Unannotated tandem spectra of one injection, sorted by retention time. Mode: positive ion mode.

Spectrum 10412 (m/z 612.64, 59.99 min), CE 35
m/e, Height
595.373, 100
594.436, 85
401.382, 52
552.355, 33
569.120, 31
208.120, 31
221.075, 28
464.333, 27
448.286, 25
596.558, 22
522.083, 21
554.534, 21
603.428, 21
326.877, 19
584.295, 17
420.386, 16
462.885, 15
548.929, 15
590.570, 14
581.397, 14
478.076, 13
576.305, 12
370.083, 11
565.931, 11
532.087, 10
476.309, 10
477.078, 10
567.625, 10

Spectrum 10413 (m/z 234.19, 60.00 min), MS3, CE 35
m/e, Height
201.087, 100
159.075, 62
217.241, 37
202.104, 32
109.955, 28
216.174, 27
161.181, 23
140.078, 18
123.996, 15
107.061, 11
175.171, 10
192.037, 10
119.120, 10
95.066, 8
120.792, 8
98.054, 8
144.845, 7
133.055, 6
178.154, 4
93.029, 4
149.192, 4
160.499, 4
141.955, 4
175.974, 4
163.360, 3
83.884, 3
206.163, 3

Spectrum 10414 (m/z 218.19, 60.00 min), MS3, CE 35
m/e, Height
138.132, 100
137.221, 71
159.134, 45
201.317, 41
145.019, 24
190.241, 22
153.055, 11
119.102, 8
121.082, 6

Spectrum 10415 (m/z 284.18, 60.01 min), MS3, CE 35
m/e, Height
199.072, 100
259.518, 4

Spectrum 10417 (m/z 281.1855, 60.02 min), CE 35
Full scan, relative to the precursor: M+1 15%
m/e, Height
234.157, 100
218.141, 32
201.138, 8
235.225, 8

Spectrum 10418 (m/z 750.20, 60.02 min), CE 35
m/e, Height
714.452, 100
603.522, 79
731.639, 66
313.343, 61
707.309, 55
679.154, 47
688.603, 43
729.476, 40
636.376, 37
545.024, 30
706.664, 29
732.490, 28
296.278, 26
319.292, 25
363.201, 24
560.511, 22
623.018, 20
517.418, 20
579.705, 19
727.144, 19
446.459, 18
735.085, 17
534.536, 17
598.289, 14
597.416, 13
574.212, 11
644.612, 9
703.238, 7

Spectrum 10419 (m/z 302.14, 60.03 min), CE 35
m/e, Height
284.111, 100
285.162, 4

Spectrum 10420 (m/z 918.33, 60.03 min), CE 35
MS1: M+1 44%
m/e, Height
611.256, 100
884.454, 7
798.426, 5
881.494, 5
792.067, 5
833.221, 3

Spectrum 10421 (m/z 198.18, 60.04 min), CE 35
m/e, Height
96.891, 100
107.064, 81
165.925, 81
179.971, 70
183.206, 49
82.982, 41
156.028, 37
165.120, 30
121.108, 15
69.030, 15
127.976, 14
181.093, 12
124.942, 9
94.945, 8
71.057, 7
92.877, 7

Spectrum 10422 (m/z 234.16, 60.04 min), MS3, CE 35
m/e, Height
201.134, 100
159.123, 72
217.185, 35
161.109, 28
202.170, 27
216.245, 27
140.121, 24
192.143, 20
124.997, 18
110.091, 11
199.259, 11
123.993, 11
176.020, 10
150.071, 8
121.066, 7
175.007, 7
144.991, 7
97.957, 7
173.364, 7
177.180, 7
147.118, 6
119.098, 6
107.003, 5
99.938, 5
163.064, 5
206.184, 5
157.125, 5
164.177, 5

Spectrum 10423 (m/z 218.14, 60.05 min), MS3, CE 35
m/e, Height
138.025, 100
201.195, 61
190.240, 29
106.999, 20
137.364, 18
145.061, 18
131.250, 9
158.994, 8
133.035, 7
173.126, 7
121.899, 3

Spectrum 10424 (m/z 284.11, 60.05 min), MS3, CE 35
m/e, Height
199.070, 100

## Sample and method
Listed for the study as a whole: food metagenome, blank sample
MS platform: LTQ-FT (Thermo Fisher Scientific)
Sample: organism: food metagenome; food: Pork sausage Vienna
Project: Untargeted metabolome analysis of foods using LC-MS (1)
